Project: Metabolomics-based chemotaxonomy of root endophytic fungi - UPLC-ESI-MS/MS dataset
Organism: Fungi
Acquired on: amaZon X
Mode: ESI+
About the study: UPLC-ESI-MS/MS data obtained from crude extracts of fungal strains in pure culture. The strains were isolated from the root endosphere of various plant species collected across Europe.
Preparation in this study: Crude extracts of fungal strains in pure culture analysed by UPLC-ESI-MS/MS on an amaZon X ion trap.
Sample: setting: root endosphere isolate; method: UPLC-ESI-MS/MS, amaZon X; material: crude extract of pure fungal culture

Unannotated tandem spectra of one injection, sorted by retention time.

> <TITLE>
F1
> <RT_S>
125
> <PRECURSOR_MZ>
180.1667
# mass/charge|Relative
121.012|999
153.081|772
158.897|256
134.084|116
163.020|83
159.959|76
147.927|66
138.064|57
//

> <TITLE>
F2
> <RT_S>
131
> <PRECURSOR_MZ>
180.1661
# mass/charge|Relative
120.059|999
147.990|667
159.932|609
161.178|460
120.978|431
122.960|375
149.928|256
138.054|250
//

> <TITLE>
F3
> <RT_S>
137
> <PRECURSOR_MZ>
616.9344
# mass/charge|Relative
320.083|999
290.079|133
321.040|120
291.037|51
318.130|47
//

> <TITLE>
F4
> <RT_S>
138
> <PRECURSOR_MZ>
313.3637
# mass/charge|Relative
256.001|999
297.084|531
155.987|420
295.015|419
123.062|365
294.029|339
256.883|335
277.045|313
237.209|268
199.926|255
152.022|238
267.022|234
136.066|224
294.242|203
257.155|201
281.032|187
295.984|173
211.902|170
293.279|168
266.084|167
211.209|161
241.209|150
//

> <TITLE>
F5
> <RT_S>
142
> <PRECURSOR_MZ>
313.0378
# mass/charge|Relative
257.208|999
156.033|968
294.027|893
199.932|818
255.885|804
256.081|727
147.114|719
109.050|714
295.024|648
297.146|521
295.254|486
212.178|467
184.966|459
137.053|436
239.213|415
157.100|405
123.022|398
281.897|393
290.863|387
131.045|378
243.115|311
293.340|301
//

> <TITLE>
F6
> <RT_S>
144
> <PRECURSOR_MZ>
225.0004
# mass/charge|Relative
114.050|999
164.042|795
207.008|634
189.049|414
205.928|337
165.051|264
207.929|211
141.147|177
192.178|153
179.002|135
200.865|111
177.178|93
151.084|84
107.105|81
205.022|77
188.802|50
145.861|41
//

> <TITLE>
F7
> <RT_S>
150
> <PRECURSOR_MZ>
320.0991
# mass/charge|Relative
290.067|999
161.971|320
189.938|145
291.089|140
150.072|116
180.984|114
272.040|79
301.299|58
284.022|52
260.993|46
231.017|44
//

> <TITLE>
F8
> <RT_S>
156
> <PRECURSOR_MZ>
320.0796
# mass/charge|Relative
290.075|999
161.934|266
189.921|128
291.162|119
301.043|81
272.035|78
161.055|75
181.077|73
288.700|70
310.085|62
165.022|47
//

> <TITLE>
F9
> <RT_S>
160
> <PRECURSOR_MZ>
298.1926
# mass/charge|Relative
280.038|999
180.030|468
279.151|105
181.080|54
281.119|44
153.041|40
//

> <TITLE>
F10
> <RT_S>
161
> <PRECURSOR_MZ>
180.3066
# mass/charge|Relative
160.002|999
120.018|815
162.866|472
120.959|444
153.057|417
152.834|270
149.981|204
165.989|127
//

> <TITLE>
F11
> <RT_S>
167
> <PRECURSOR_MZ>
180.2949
# mass/charge|Relative
134.116|999
158.959|803
119.928|407
160.083|387
135.147|355
109.021|355
153.018|159
//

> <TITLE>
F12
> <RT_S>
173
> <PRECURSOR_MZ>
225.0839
# mass/charge|Relative
206.936|999
121.041|570
206.053|390
207.158|371
181.053|314
201.023|297
205.098|171
110.959|171
176.990|153
191.053|133
208.792|115
168.802|114
161.084|112
174.960|96
152.177|93
194.991|91
179.051|90
127.083|86
167.207|66
188.926|62
//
